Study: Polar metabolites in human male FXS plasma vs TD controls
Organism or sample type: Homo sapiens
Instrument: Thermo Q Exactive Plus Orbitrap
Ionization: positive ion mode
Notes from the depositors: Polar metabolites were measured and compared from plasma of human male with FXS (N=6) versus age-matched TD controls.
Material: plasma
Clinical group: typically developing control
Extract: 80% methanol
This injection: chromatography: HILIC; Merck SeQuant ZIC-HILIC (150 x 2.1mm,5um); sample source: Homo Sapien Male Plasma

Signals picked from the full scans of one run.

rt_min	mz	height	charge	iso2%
5.05	203.139	7.6e4	-	-
5.05	251.054	6.5e4	-	-
5.05	111.044	5.9e4	-	-
5.05	257.959	5.8e4	-	-
5.05	220.040	5.6e4	-	-
5.07	182.104	1.7e5	-	-
5.07	118.082	1.4e5	-	-
5.07	150.112	1.3e5	-	-
5.07	178.072	1.1e5	-	-
5.07	169.072	1.1e5	-	-
5.07	248.170	9.3e4	-	-
5.07	190.050	8.7e4	-	-
5.07	108.081	7.1e4	-	-
5.07	91.095	6.8e4	-	-
5.07	303.123	6.7e4	-	-
5.07	156.102	6.0e4	-	-
5.10	142.086	3.6e5	-	-
5.10	72.045	9.7e4	-	-
5.10	186.076	8.1e4	-	-
5.10	237.123	6.8e4	-	-
5.10	161.071	6.8e4	-	-
5.10	125.038	6.7e4	-	-
5.10	115.050	6.5e4	-	-
5.10	157.061	6.3e4	-	-
5.10	192.088	5.0e4	-	-
5.12	114.055	3.7e5	-	-
5.12	173.128	3.5e5	-	-
5.12	137.059	2.6e5	-	-
5.12	175.002	1.6e5	-	-
5.12	187.144	1.5e5	-	-
5.12	168.113	1.5e5	-	-
5.12	128.954	1.3e5	-	-
5.12	136.056	8.0e4	-	-
5.12	183.076	7.4e4	-	-
5.15	172.097	1.3e5	-	-
5.15	112.112	7.7e4	-	-
5.15	116.090	7.6e4	-	-
5.17	200.176	2.9e5	-	-
5.17	170.129	1.7e5	-	-
5.17	225.123	7.9e4	-	-
5.19	247.144	3.3e5	-	-
5.19	101.071	2.8e5	-	-
5.19	120.102	2.4e5	-	-
5.19	217.118	1.8e5	-	-
5.19	163.098	1.8e5	-	-
5.19	278.247	1.6e5	-	-
5.19	71.061	1.5e5	-	-
5.19	184.181	1.4e5	-	-
5.19	102.066	1.2e5	-	-
5.19	89.071	1.1e5	-	-
5.19	193.108	9.0e4	-	-
5.19	189.113	8.8e4	-	-
5.19	189.159	6.8e4	-	-
5.19	201.160	6.2e4	-	-
5.22	150.077	3.8e5	-	-
5.22	157.133	3.0e5	-	-
5.22	130.106	8.5e4	-	-
5.22	184.068	7.3e4	-	-
5.22	202.144	6.8e4	-	-
5.24	178.086	4.6e5	-	-
5.24	151.097	1.2e5	-	-
5.24	212.139	1.1e5	-	-
5.24	291.106	9.5e4	-	-
5.24	196.108	8.2e4	-	-
5.24	200.237	7.5e4	-	-
5.24	205.097	6.4e4	-	-
5.24	247.106	5.0e4	-	-
5.26	94.065	2.3e5	-	-
5.26	141.138	1.9e5	-	-
5.26	140.071	1.5e5	-	-
5.26	230.150	1.3e5	-	-
5.26	263.168	1.1e5	-	-
5.26	118.123	1.1e5	-	-
5.26	184.133	8.3e4	-	-
5.29	83.061	4.5e5	-	-
5.29	132.096	2.7e5	-	-
5.29	202.155	2.5e5	-	-
5.29	136.075	1.9e5	-	-
5.29	168.149	1.4e5	-	-
5.29	165.062	1.2e5	-	-
5.29	760.583	1.1e5	-	-
5.29	149.082	9.7e4	-	-
5.29	184.144	9.5e4	-	-
5.29	314.207	8.7e4	-	-
5.29	170.096	8.6e4	-	-
5.29	134.117	8.3e4	-	-
5.31	130.123	5.7e5	-	-
5.31	192.065	3.9e5	-	-
5.31	247.201	3.1e5	-	-
5.31	196.133	2.5e5	-	-
5.31	129.139	2.3e5	-	-
5.31	325.152	1.9e5	-	-
5.31	163.086	1.8e5	-	-
5.31	226.118	1.5e5	-	-
5.31	180.113	1.4e5	-	-
5.31	107.967	1.4e5	-	-
5.31	200.164	1.1e5	-	-
5.31	116.143	1.1e5	-	-
5.31	342.169	1.0e5	-	-
5.31	140.013	9.7e4	-	-
